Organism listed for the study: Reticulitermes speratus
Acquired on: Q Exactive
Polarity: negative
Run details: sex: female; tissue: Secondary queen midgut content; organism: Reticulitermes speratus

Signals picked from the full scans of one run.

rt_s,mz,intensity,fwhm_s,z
3286,336.8581,1.4e5,8,-
3286,349.8667,6.0e4,11,-
3286,453.7855,5.1e4,8,-
3325,499.7850,6.0e4,345,-
3358,505.0796,5.9e4,284,-
3364,430.9925,1.2e5,1249,1
3372,340.9864,5.2e4,124,-
3374,315.9645,7.5e4,289,-
3374,349.9445,7.3e4,404,-
3376,324.9987,6.5e4,331,-
3381,252.9158,5.3e4,335,-
3387,338.0486,4.4e4,151,-
3389,306.8586,5.3e4,195,-
3393,361.9700,1.0e5,425,-
3393,335.8615,6.4e4,96,-
3402,250.9814,8.4e4,342,-
3409,386.9920,7.0e4,209,-
3415,303.9389,4.6e4,298,-
3422,494.0489,7.7e4,116,-
3422,339.1992,6.6e4,584,-
3422,483.9782,5.3e4,71,-
3422,520.2145,4.5e4,120,-
3424,497.7862,7.5e4,250,-
3424,463.7668,4.1e4,43,-
3428,311.1684,1.2e5,661,-
3428,652.3122,5.8e4,30,-
3436,231.9310,3.2e5,463,-
3438,371.0040,1.1e5,315,-
3438,247.9824,8.3e4,390,-
3438,232.9310,4.8e4,30,-
3438,242.1757,4.4e4,493,-
3441,317.9261,6.5e4,331,-
3441,299.9601,4.2e4,152,-
3441,744.6691,4.1e4,43,-
3447,504.0777,2.2e5,381,-
3449,436.8140,7.8e4,326,-
3454,233.9300,6.9e4,173,-
3454,374.0249,6.3e4,322,-
3465,309.8559,7.8e4,329,-
3465,315.8924,6.4e4,260,-
3467,380.9961,1.4e5,1638,-
3467,264.0299,7.3e4,328,-
3467,661.7098,7.1e4,35,-
3471,370.0016,7.5e5,433,-
3471,543.7801,8.9e4,224,-
3471,511.7908,7.7e4,272,-
3471,494.7886,6.1e4,13,-
3473,323.9964,5.5e5,415,-
3473,498.7828,4.1e5,344,-
3473,336.8580,1.6e5,21,-
3473,558.8345,1.5e5,246,-
3473,348.8587,9.9e4,313,-
3473,496.7876,9.3e4,331,-
3473,349.8664,6.2e4,26,-
3473,250.1444,5.7e4,246,-
3473,586.8539,5.3e4,21,-
3473,403.8480,4.6e4,56,-
3473,236.9291,4.3e4,119,-
3484,351.9413,5.0e4,149,-
3490,225.8966,6.2e4,331,-
3492,455.7859,4.4e4,239,-
3496,658.7124,8.7e4,313,-
3496,452.0021,7.2e4,283,-
3503,239.9488,1.2e5,402,-
3503,398.8765,6.8e4,216,-
3503,322.0009,4.4e4,285,-
3505,500.7833,2.6e5,264,-
3505,467.7844,8.7e4,272,-
3505,465.7856,4.6e4,87,-
3508,366.9048,1.6e5,333,-
3508,271.9211,9.1e4,329,-
3510,555.8368,1.6e5,283,-
3510,502.7782,8.4e4,250,-
3512,469.7798,3.7e5,272,1
3512,390.8694,5.1e4,250,-
3512,261.8922,4.2e4,52,-
3514,524.8842,6.0e4,102,-
3514,559.8359,5.1e4,207,-
3516,519.2379,6.1e4,57,-
3516,489.2823,4.6e4,59,-
3518,313.9679,1.8e5,419,-
3521,571.8842,1.3e5,258,-
3521,241.9459,5.1e4,328,-
3521,463.0325,4.8e4,230,-
3525,384.0538,2.9e5,448,-
3525,474.9820,1.1e5,1826,-
3532,368.0063,5.4e4,333,-
3534,352.8530,4.2e5,408,-
3534,299.0016,2.1e5,728,-
3536,266.9681,8.7e4,315,-
3536,537.7669,5.8e4,81,-
3538,359.9732,2.5e5,433,-
3538,508.2063,1.1e5,55,1
3538,350.8575,6.7e4,285,-
3540,615.7103,7.8e4,289,-
3543,656.7138,6.4e4,205,-
3543,424.9858,5.5e4,241,-
3545,553.8382,6.9e4,100,1
3545,420.8400,5.2e4,83,-
3549,479.7410,4.8e4,22,-
3551,557.8321,8.4e5,283,-
3551,660.7077,3.0e5,329,-
3551,281.9496,2.7e5,386,-
3551,462.0310,2.0e5,375,-
3554,327.9550,1.8e5,349,-
3556,440.9233,1.3e5,331,-
3556,553.7410,1.2e5,248,-
3556,385.0563,5.5e4,328,-
3556,512.8346,4.5e4,31,-
3556,501.7844,4.3e4,48,-
3558,515.7856,4.4e4,20,-
3558,387.8741,4.1e4,18,-
3560,249.9777,1.1e6,487,-
3560,483.8317,8.4e4,120,-
3560,432.8194,4.6e4,117,-
3562,518.2352,2.0e5,268,-
3562,363.9550,4.9e4,81,-
3565,342.0068,1.6e5,398,-
3567,524.9787,5.7e4,1111,-
